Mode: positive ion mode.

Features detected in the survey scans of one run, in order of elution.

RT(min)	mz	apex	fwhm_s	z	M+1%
0.70	232.013	1.1e4	4	-	-
0.73	227.066	6.8e3	4	-	-
0.76	128.951	1.5e4	79	-	-
0.77	236.070	1.6e4	11	-	-
0.79	206.048	2.1e4	5	1	9
0.80	346.019	7.0e3	6	-	-
0.81	113.034	2.5e4	6	-	-
0.81	364.064	1.3e4	9	-	-
0.81	380.996	6.4e3	7	-	-
0.81	181.025	6.3e3	4	-	-
0.81	210.019	6.2e3	5	-	-
0.82	171.534	1.6e4	6	2	14
0.82	162.529	1.3e4	6	2	15
0.82	313.052	1.1e4	6	-	-
0.82	330.034	7.3e3	6	-	-
0.82	347.038	6.4e3	6	-	-
0.82	261.057	6.4e4	7	1	8
0.82	264.051	7.2e3	5	2	22
0.83	297.106	5.7e3	5	-	-
0.83	329.028	6.6e4	6	-	-
0.83	203.008	1.1e4	4	-	-
0.83	192.009	6.7e3	5	-	-
0.85	464.099	1.6e4	3	1	20
0.85	95.049	6.2e4	4	1	5
0.85	118.064	1.7e4	4	-	-
0.86	91.054	6.5e4	4	1	7
0.86	266.033	5.0e4	4	-	-
0.86	204.063	2.3e4	4	1	10
0.86	121.064	1.6e4	4	-	-
0.86	317.998	1.2e4	4	1	11
0.86	220.026	6.9e3	6	-	-
0.86	250.054	6.3e3	4	-	-
0.86	103.054	5.8e3	4	-	-
0.86	401.102	2.0e4	3	-	-
0.87	283.024	1.3e4	5	-	-
0.87	250.057	6.4e3	3	-	-
0.88	248.149	5.2e4	7	1	11
0.88	230.187	7.1e3	5	1	15
0.89	137.046	2.8e4	6	-	-
0.90	360.024	1.5e4	5	1	11
0.90	322.076	1.5e4	5	-	-
0.90	180.516	9.1e3	6	-	-
0.90	189.521	8.4e3	5	-	-
0.90	304.065	6.3e3	5	-	-
0.91	216.056	2.7e4	2	1	9
0.91	189.007	2.1e4	4	-	-
0.91	344.058	1.5e4	5	-	-
0.92	132.102	3.5e4	3	1	7
0.92	86.096	3.4e4	3	1	6
0.92	279.092	7.9e3	22	-	-
0.96	236.073	1.6e4	4	-	-
0.96	267.056	5.7e3	3	-	-
0.97	176.038	2.6e4	3	1	7
0.97	170.066	6.2e3	7	2	19
0.98	385.128	1.5e4	7	1	25
0.99	432.238	4.4e4	2	1	18
0.99	301.143	4.0e4	3	-	-
0.99	347.149	2.9e4	3	1	18
0.99	319.154	2.5e4	3	-	-
0.99	399.111	1.7e4	3	1	13
0.99	200.076	1.1e4	4	1	20
0.99	233.046	8.6e3	4	-	-
0.99	331.171	6.0e3	3	-	-
1.00	86.097	5.4e4	3	1	6
1.00	470.185	2.0e4	3	1	17
1.00	364.138	9.8e3	3	-	-
1.00	454.219	8.0e3	3	-	-
1.00	300.006	7.9e3	5	-	-
1.00	268.020	6.3e3	2	-	-
1.00	488.196	6.2e3	2	1	21
1.00	416.260	6.0e3	2	1	34
1.00	360.180	6.0e3	4	1	19
1.01	275.090	6.3e3	4	-	-
1.02	88.952	2.7e4	2	-	-
1.02	77.038	1.8e4	1	-	-
1.02	198.940	1.5e4	1	-	-
1.02	276.067	1.4e4	1	-	-
1.02	91.053	1.1e4	1	-	-
1.02	231.909	9.8e3	2	-	-
1.02	151.034	9.4e3	1	-	-
1.03	635.139	8.9e3	5	1	29
1.03	651.106	1.7e4	5	1	25
1.04	613.158	6.2e4	5	1	20
1.04	355.074	8.4e3	4	-	-
1.04	345.029	3.0e4	4	2	26
1.04	484.116	2.7e4	4	1	17
1.04	327.056	1.3e4	6	2	20
1.04	318.068	1.0e4	4	2	36
1.04	130.049	1.0e4	4	-	-
1.04	337.041	9.3e3	4	2	44
1.04	298.570	9.2e3	4	2	24
1.05	279.092	7.3e3	16	1	22
1.05	275.566	6.1e3	5	1	14
1.10	189.007	8.5e3	3	-	-
1.11	271.154	7.4e3	7	-	-
1.16	311.123	9.4e3	5	1	14
1.17	276.143	1.4e4	5	1	12
1.19	141.958	2.8e4	76	-	-
1.19	273.951	1.0e4	3	-	-
1.20	159.968	1.0e4	52	-	-
1.20	203.034	6.8e3	14	-	-
1.23	130.966	1.3e4	77	-	-
1.23	255.942	7.2e3	3	-	-
1.24	290.086	1.3e4	4	-	-
1.25	268.103	6.7e4	4	1	10
1.25	158.960	6.6e3	25	-	-
1.25	136.062	2.3e4	5	-	-
1.27	255.945	7.0e3	3	-	-
1.28	203.080	2.2e4	4	1	13
1.28	221.090	1.7e4	3	1	13
1.28	348.069	9.8e3	6	-	-
1.28	130.064	7.1e3	3	-	-
1.29	221.093	1.6e4	3	1	14
1.30	218.142	1.7e4	2	-	-
1.33	279.092	6.2e3	26	-	-
1.35	257.975	6.1e3	3	-	-
1.37	110.008	2.7e4	71	-	-
1.37	236.070	2.7e4	26	-	-
1.37	165.046	7.6e3	44	2	16
1.40	257.979	6.0e3	12	-	-
1.46	322.054	7.8e3	8	-	-
1.46	306.081	2.7e4	7	-	-
1.46	309.043	6.7e3	9	-	-
1.47	574.161	1.8e4	5	1	22
1.47	229.152	9.9e3	6	1	14
1.47	412.076	5.7e3	7	-	-
1.47	220.999	2.2e4	7	-	-
1.47	284.099	2.1e4	6	1	11
1.47	135.030	6.7e3	5	-	-
1.48	353.041	3.5e4	6	1	13
1.48	371.050	1.1e4	6	1	19
1.48	559.392	6.3e3	3	-	-
1.48	193.002	6.1e3	7	-	-
1.48	159.027	1.6e4	7	-	-
1.48	119.035	9.1e3	6	-	-
1.48	153.058	6.9e3	6	-	-
1.52	88.952	2.5e4	2	-	-
1.52	141.000	2.2e4	2	-	-
1.52	77.039	1.8e4	1	-	-
1.52	198.941	1.6e4	1	-	-
1.52	188.920	1.4e4	2	-	-
1.52	194.154	1.3e4	2	-	-
1.52	88.022	1.1e4	1	-	-
1.52	318.878	1.0e4	2	-	-
1.52	100.112	1.0e4	1	-	-
1.52	220.874	1.0e4	2	-	-
1.52	350.835	8.5e3	2	-	-
1.52	231.907	8.4e3	22	-	-
1.52	280.097	7.1e3	2	-	-
1.52	382.075	5.8e3	1	-	-
1.53	257.979	6.4e3	6	-	-
1.54	255.945	7.5e3	21	-	-
1.54	255.942	6.8e3	3	-	-
1.63	257.979	5.8e3	2	-	-
1.63	255.942	7.2e3	3	-	-
1.64	158.961	6.6e3	10	-	-
1.65	257.975	6.4e3	2	-	-
1.66	173.078	2.8e4	5	-	-
1.69	215.092	7.2e3	77	-	-
1.70	257.979	6.4e3	7	-	-
1.71	128.019	2.2e4	52	-	-
1.71	160.986	1.4e4	51	-	-
1.71	290.945	8.2e3	41	-	-
1.72	187.055	5.9e3	50	-	-
1.73	273.955	1.3e4	50	-	-
1.74	203.034	9.0e3	32	-	-
1.74	118.122	8.8e3	45	1	8
1.74	220.023	7.6e3	20	-	-
1.74	185.023	6.1e3	17	-	-
1.74	79.018	7.3e3	50	-	-
1.76	334.027	6.4e3	3	2	29
1.76	112.050	5.8e3	2	-	-
1.77	137.046	3.1e4	5	-	-
1.77	291.052	1.3e4	3	-	-
1.77	375.114	9.6e3	4	1	18
1.77	293.073	5.6e3	4	-	-
1.78	159.028	8.7e3	3	-	-
1.78	275.073	1.9e4	4	1	12
1.78	134.117	1.2e4	6	1	7
1.78	279.096	5.7e3	3	-	-
1.79	177.954	7.7e3	8	-	-
1.79	255.945	7.0e3	3	-	-
1.79	328.147	5.7e3	5	1	17
1.79	350.660	5.8e3	2	2	40
1.80	97.991	3.0e4	53	-	-
1.80	139.018	6.5e3	51	-	-
1.81	285.667	1.6e4	3	2	33
1.82	412.256	2.0e4	3	-	-
1.82	297.106	7.8e3	2	-	-
1.82	304.638	6.4e3	3	2	36
1.82	262.163	1.1e4	3	-	-
1.82	570.322	7.1e3	3	-	-
1.83	146.060	5.4e4	3	1	9
1.83	209.092	4.9e4	3	1	11
1.83	136.075	2.2e4	3	-	-
1.83	174.054	1.7e4	3	-	-
1.83	118.064	1.5e4	3	1	9
1.83	94.065	1.0e4	3	-	-
1.83	120.044	7.4e3	3	-	-
1.83	293.045	5.9e3	2	-	-
1.83	150.054	5.8e3	3	-	-
1.84	594.300	1.0e4	3	1	29
1.85	603.262	1.0e4	2	1	27
1.85	321.109	1.0e4	2	2	35
1.85	167.012	7.3e3	52	-	-
1.85	184.002	5.8e3	25	-	-
1.86	351.164	1.8e4	2	2	29
1.87	630.084	4.1e4	2	1	18
1.87	334.518	1.7e4	2	-	-
1.87	358.209	7.0e3	2	3	65
1.87	280.674	6.1e3	2	-	-
1.87	263.354	5.9e3	2	-	-
1.87	383.011	5.7e3	2	-	-
1.87	346.033	4.3e4	2	-	-
1.87	542.067	3.3e4	2	-	-
1.87	653.110	3.0e4	2	1	18
1.87	355.039	2.9e4	2	2	23
1.87	327.059	2.8e4	2	2	24
1.87	136.062	1.9e4	2	-	-
1.87	668.028	1.5e4	3	-	-
1.87	278.071	1.0e4	2	-	-
1.87	338.047	9.7e3	2	-	-
1.87	346.534	8.8e3	2	-	-
1.87	388.009	8.4e3	2	-	-
1.87	413.202	8.0e3	3	1	26
1.87	691.061	6.7e3	1	-	-
1.87	330.057	6.1e3	2	-	-
1.87	397.014	5.9e3	2	2	40
1.88	112.050	3.4e4	2	-	-
1.88	152.056	5.9e4	2	-	-
1.88	354.030	3.1e4	2	2	24
1.88	153.041	1.2e4	2	-	-
1.88	556.003	1.0e4	3	-	-
1.88	550.115	9.8e3	2	-	-
1.88	335.058	8.6e3	2	-	-
1.88	518.055	8.0e3	2	-	-
1.88	363.034	6.4e3	1	-	-
1.88	307.063	6.3e3	2	-	-
1.88	458.272	6.2e3	2	-	-
1.89	669.106	4.2e4	2	1	17
1.89	479.579	2.9e4	2	2	44
1.89	498.553	1.6e4	2	2	45
1.89	310.175	1.6e4	6	1	18
1.89	517.527	5.8e3	2	-	-
1.89	263.068	1.5e4	1	-	-
1.89	707.051	8.7e3	2	1	31
1.89	279.092	7.7e3	8	-	-
1.89	716.391	6.9e3	2	1	36
1.89	487.577	6.5e3	2	2	38
1.90	407.237	7.4e3	2	2	44
1.90	102.046	4.8e4	2	-	-
1.90	149.059	4.3e4	3	1	9
1.90	91.054	3.7e4	3	1	7
1.90	572.137	2.5e4	2	-	-
1.90	120.879	2.4e4	2	-	-
1.90	93.070	2.1e4	3	1	9
1.90	654.096	2.0e4	2	1	21
1.90	131.049	1.9e4	3	1	11
1.90	267.029	1.6e4	3	-	-
1.90	204.033	1.6e4	3	1	9
1.90	534.190	1.6e4	2	1	30
1.90	188.067	1.3e4	3	1	11
1.90	117.057	1.1e4	2	-	-
1.90	486.284	8.5e3	2	2	47
1.90	391.092	8.3e3	2	1	21
1.90	388.085	8.0e3	2	2	42
1.90	467.080	6.1e3	2	-	-
1.91	119.071	3.3e4	2	-	-
1.91	77.038	2.0e4	3	1	6
1.91	302.001	1.3e4	3	-	-
1.91	234.059	1.2e4	3	1	24
1.91	621.334	1.0e4	2	1	30
1.91	333.991	9.9e3	4	-	-
1.91	453.063	8.3e3	2	1	21
1.91	286.574	6.8e3	2	-	-
1.91	210.050	5.8e3	3	-	-
1.91	247.128	6.5e3	2	-	-
1.91	570.334	6.0e3	2	1	28
1.92	550.114	9.1e3	2	1	23
1.92	439.597	8.0e3	2	-	-
1.92	281.113	7.4e3	2	-	-
1.92	491.582	6.0e3	2	2	37
1.92	589.139	1.6e4	2	1	20
1.92	627.356	1.6e4	2	-	-
1.92	306.049	1.3e4	2	2	22
1.92	314.183	1.2e4	2	2	36
1.92	649.339	9.9e3	2	-	-
1.92	629.132	6.0e3	2	-	-
1.93	573.143	1.7e4	2	-	-
1.93	462.102	9.0e3	2	-	-
1.93	414.270	8.4e3	2	-	-
1.93	367.148	5.5e4	2	1	15
1.93	336.069	2.8e4	2	-	-
1.93	357.248	2.2e4	2	1	19
1.93	479.292	1.8e4	2	2	50
1.93	298.112	1.2e4	1	1	17
1.94	472.283	4.0e4	2	2	46
1.94	244.165	2.5e4	2	1	11
1.94	617.202	1.6e4	2	1	27
1.94	490.280	1.0e4	2	2	58
1.94	440.090	9.4e3	2	-	-
1.94	179.128	7.5e3	2	-	-
1.94	207.640	6.5e3	2	-	-
1.94	549.280	6.2e3	2	-	-
1.94	483.274	3.3e4	2	2	46
1.94	494.263	8.4e3	2	2	42
1.94	309.187	6.3e3	2	-	-
1.94	308.688	5.7e3	2	-	-
1.95	401.214	1.0e4	2	1	27
1.95	304.160	7.8e3	2	-	-
1.95	458.728	6.1e3	2	-	-
1.96	480.257	1.4e4	2	-	-
1.96	412.247	1.1e4	2	2	40
1.96	364.706	7.3e3	2	1	17
1.97	342.166	3.1e4	2	1	18
1.97	250.093	2.7e4	2	1	12
1.97	263.593	2.2e4	2	-	-
1.97	574.127	2.0e4	2	-	-
1.97	306.542	8.0e3	2	2	32
1.97	236.073	7.0e3	5	-	-
1.98	305.085	2.3e4	2	1	12
1.98	515.319	1.3e4	2	-	-
1.98	310.126	1.1e4	3	1	15
1.98	408.224	1.7e4	2	2	41
1.98	328.693	1.1e4	2	2	36
1.98	350.704	8.5e3	2	2	41
1.98	430.205	8.0e3	2	-	-
1.98	465.703	6.9e3	2	2	50
1.98	443.723	5.7e3	3	-	-
1.99	509.221	3.8e4	2	2	42
1.99	487.240	2.7e4	2	2	42
1.99	498.228	1.7e4	2	2	51
1.99	506.210	8.5e3	2	2	45
1.99	520.210	7.8e3	2	2	43
1.99	479.728	5.9e3	2	-	-
1.99	574.587	1.2e4	2	3	90
1.99	370.539	6.9e3	2	3	34
1.99	298.042	5.6e3	3	-	-
2.00	255.945	7.4e3	2	-	-
2.00	368.145	6.7e3	2	-	-
2.00	128.019	1.4e4	10	-	-
2.01	546.806	3.4e4	2	2	57
2.01	377.524	1.5e4	2	3	67
2.01	600.345	7.2e3	2	1	34
2.01	236.070	6.9e3	5	-	-
2.01	381.699	2.5e4	2	1	13
2.01	374.878	9.7e3	2	-	-
2.01	371.237	7.3e3	2	2	36
2.01	272.166	7.1e3	5	-	-
2.02	426.190	2.2e4	2	1	24
2.02	198.939	1.4e4	2	-	-
2.02	429.254	1.2e4	2	-	-
2.02	188.919	1.2e4	2	-	-
2.02	273.955	1.0e4	18	-	-
2.02	88.021	1.0e4	2	-	-
2.02	77.038	9.2e3	2	-	-
2.02	259.992	8.8e3	2	-	-
2.02	231.907	6.7e3	10	-	-
2.02	221.093	6.7e3	3	-	-
2.02	255.942	8.5e3	4	-	-
2.03	394.218	1.3e4	2	2	45
2.03	298.039	6.3e3	4	-	-
2.03	370.730	5.6e3	2	-	-
2.04	329.675	9.2e3	2	-	-
2.04	315.682	7.1e3	2	-	-
2.04	315.187	6.7e3	3	-	-
2.04	348.103	1.3e4	2	-	-
2.04	407.687	7.1e3	2	-	-
2.05	297.155	6.1e3	2	-	-
2.05	472.240	3.0e4	2	1	20
2.05	247.128	1.0e4	2	-	-
2.06	160.986	1.1e4	99	-	-
2.06	566.763	6.1e3	2	2	43
2.06	255.598	5.9e3	3	-	-
2.06	311.123	6.1e3	2	1	15
2.07	295.128	1.6e4	2	-	-
2.07	365.238	8.5e3	2	-	-
2.07	185.023	6.1e3	15	-	-
2.07	583.719	5.9e3	2	2	62
2.07	177.953	6.3e3	90	-	-
2.08	360.201	4.3e4	2	3	57
2.08	539.798	8.9e3	2	1	20
2.08	395.902	6.6e3	3	3	70
2.08	318.166	1.1e4	2	2	32
2.09	441.206	1.5e4	1	2	42
2.09	403.715	9.1e3	2	-	-
2.10	221.656	1.1e4	2	-	-
2.10	172.309	8.2e3	1	-	-
2.10	433.223	7.4e3	2	2	36
2.10	401.073	1.4e4	2	-	-
2.10	683.757	7.1e3	2	2	64
2.10	403.070	5.8e3	2	-	-
2.10	298.043	5.8e3	11	-	-
2.11	242.097	6.1e3	2	-	-
2.11	220.117	1.7e4	2	-	-
2.11	279.670	6.2e3	2	-	-
2.11	195.122	5.9e3	2	-	-
2.12	366.699	7.3e3	2	2	46
2.12	659.326	6.9e3	2	-	-
2.13	310.175	6.5e3	3	-	-
